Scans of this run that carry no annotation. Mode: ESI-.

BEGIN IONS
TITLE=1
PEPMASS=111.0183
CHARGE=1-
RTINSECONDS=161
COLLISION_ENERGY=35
111.0183 100
83.0121 37
END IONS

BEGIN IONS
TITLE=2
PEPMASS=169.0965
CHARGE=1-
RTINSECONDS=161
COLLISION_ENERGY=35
169.0968 100
96.9585 8
125.0958 4
71.0124 4
123.0553 3
70.9931 3
END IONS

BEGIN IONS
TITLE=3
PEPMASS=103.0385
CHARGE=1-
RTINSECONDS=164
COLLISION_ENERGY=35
103.0384 100
59.0123 90
57.0331 29
END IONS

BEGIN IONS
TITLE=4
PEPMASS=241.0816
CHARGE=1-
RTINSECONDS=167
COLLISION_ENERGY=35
223.4067 100
196.0310 96
188.3200 85
100.7443 84
59.0953 78
53.4540 64
END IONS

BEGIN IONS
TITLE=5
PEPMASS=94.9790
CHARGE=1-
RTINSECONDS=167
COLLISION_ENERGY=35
76.9685 100
94.9790 75
END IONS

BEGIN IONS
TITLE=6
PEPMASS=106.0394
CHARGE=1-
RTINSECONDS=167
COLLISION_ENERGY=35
106.0395 100
65.0131 11
64.0177 9
END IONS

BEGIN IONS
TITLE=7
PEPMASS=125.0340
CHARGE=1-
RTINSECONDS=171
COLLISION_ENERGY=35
125.0340 100
112.6901 6
91.1840 4
112.3326 4
END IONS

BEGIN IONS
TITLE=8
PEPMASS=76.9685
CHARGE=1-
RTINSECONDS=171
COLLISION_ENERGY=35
76.9685 100
59.9659 1
END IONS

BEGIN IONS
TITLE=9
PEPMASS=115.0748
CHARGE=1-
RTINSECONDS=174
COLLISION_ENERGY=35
115.0748 100
71.0488 38
71.0124 18
73.0394 12
98.0271 6
111.9891 5
END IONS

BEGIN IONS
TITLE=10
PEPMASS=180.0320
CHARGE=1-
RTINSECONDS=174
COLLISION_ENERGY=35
163.0382 100
135.0440 48
72.9917 26
89.0880 24
END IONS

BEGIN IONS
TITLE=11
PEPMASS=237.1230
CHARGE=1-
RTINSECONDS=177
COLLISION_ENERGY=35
237.1233 100
193.1328 19
185.2346 3
149.4331 2
152.2198 2
136.6152 2
101.3793 2
89.7346 2
62.4126 2
59.4668 2
66.2952 2
END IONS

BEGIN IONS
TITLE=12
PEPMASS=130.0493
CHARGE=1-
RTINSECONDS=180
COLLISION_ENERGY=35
88.0388 100
130.0493 11
58.0284 9
74.0232 4
END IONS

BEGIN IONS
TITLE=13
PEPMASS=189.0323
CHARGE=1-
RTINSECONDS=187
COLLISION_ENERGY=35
111.3258 100
81.7790 89
140.6696 87
152.2337 87
179.5703 86
124.6925 84
70.5099 80
74.7884 73
73.3803 71
END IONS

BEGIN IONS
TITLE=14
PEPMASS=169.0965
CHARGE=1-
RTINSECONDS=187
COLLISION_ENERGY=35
169.0968 100
125.0955 11
150.9876 7
71.0124 6
128.0307 4
123.0550 3
END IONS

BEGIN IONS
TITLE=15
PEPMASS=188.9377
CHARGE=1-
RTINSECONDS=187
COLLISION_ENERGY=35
143.0445 100
155.0445 97
188.9375 94
56.9943 79
74.0232 64
99.0548 37
111.0546 28
89.0228 26
114.9631 25
96.0313 17
59.0124 16
70.0283 13
59.9837 11
80.0100 7
99.0412 6
97.0390 5
71.0125 5
128.0214 5
147.0658 5
132.9687 5
169.8333 4
141.9055 4
END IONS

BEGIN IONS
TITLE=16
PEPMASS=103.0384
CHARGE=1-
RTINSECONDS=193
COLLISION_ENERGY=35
59.0124 100
103.0385 31
73.0279 19
END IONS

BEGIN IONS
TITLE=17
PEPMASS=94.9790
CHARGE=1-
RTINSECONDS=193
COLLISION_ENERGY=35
76.9685 100
94.9790 74
END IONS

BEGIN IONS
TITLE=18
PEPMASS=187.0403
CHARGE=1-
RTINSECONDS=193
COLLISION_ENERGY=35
187.0403 100
115.0191 48
71.0123 3
END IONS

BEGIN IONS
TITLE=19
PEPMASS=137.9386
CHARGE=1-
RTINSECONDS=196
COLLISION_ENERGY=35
73.0279 100
113.9331 67
120.9107 56
110.1452 53
END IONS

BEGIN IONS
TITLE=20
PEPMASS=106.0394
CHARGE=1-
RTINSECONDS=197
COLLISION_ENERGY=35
106.0395 100
65.0130 10
64.0177 9
100.8913 2
END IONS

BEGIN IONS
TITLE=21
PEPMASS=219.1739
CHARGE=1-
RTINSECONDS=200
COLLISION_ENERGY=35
219.1741 100
157.0761 7
73.0278 2
139.0379 1
80.9636 1
166.1439 1
END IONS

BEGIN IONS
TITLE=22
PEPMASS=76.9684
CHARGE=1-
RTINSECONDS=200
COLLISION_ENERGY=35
76.9685 100
59.9658 1
END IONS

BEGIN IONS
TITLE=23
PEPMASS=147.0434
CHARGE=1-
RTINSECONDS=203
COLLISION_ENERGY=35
147.0433 100
89.0228 41
59.0125 26
61.0069 21
END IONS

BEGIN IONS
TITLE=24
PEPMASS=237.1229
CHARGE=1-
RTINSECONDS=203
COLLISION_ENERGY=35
237.1233 100
193.1331 16
185.8758 2
203.9659 2
137.8879 2
138.9717 2
END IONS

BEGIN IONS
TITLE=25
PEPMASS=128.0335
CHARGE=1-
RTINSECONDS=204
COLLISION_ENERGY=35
128.0337 100
95.0066 3
62.5633 3
50.3929 3
END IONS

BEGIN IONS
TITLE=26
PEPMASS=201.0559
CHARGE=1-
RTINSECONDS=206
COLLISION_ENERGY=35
115.0192 100
201.0561 33
89.0228 6
123.0045 3
END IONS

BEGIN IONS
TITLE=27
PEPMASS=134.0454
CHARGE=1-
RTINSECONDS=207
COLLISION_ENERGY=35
134.0455 100
107.0347 11
116.9194 3
107.0233 3
92.0237 2
END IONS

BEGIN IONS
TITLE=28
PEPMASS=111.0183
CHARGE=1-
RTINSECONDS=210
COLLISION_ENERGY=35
68.9942 100
101.0577 11
95.0927 10
50.9260 9
END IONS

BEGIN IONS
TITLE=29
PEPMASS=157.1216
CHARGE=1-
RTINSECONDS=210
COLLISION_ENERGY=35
157.1218 100
73.0280 14
113.0591 12
130.0391 5
END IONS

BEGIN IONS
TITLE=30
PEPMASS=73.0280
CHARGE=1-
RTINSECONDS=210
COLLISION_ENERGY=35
73.0280 100
55.0175 10
54.7685 3
59.9735 3
56.6615 3
END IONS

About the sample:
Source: Mus musculus
Mass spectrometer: Thermo Q Exactive Orbitrap
Study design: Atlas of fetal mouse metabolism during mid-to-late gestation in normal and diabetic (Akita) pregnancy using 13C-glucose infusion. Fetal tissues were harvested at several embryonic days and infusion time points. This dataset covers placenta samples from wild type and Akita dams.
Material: placenta
Genotype: wild type
Method: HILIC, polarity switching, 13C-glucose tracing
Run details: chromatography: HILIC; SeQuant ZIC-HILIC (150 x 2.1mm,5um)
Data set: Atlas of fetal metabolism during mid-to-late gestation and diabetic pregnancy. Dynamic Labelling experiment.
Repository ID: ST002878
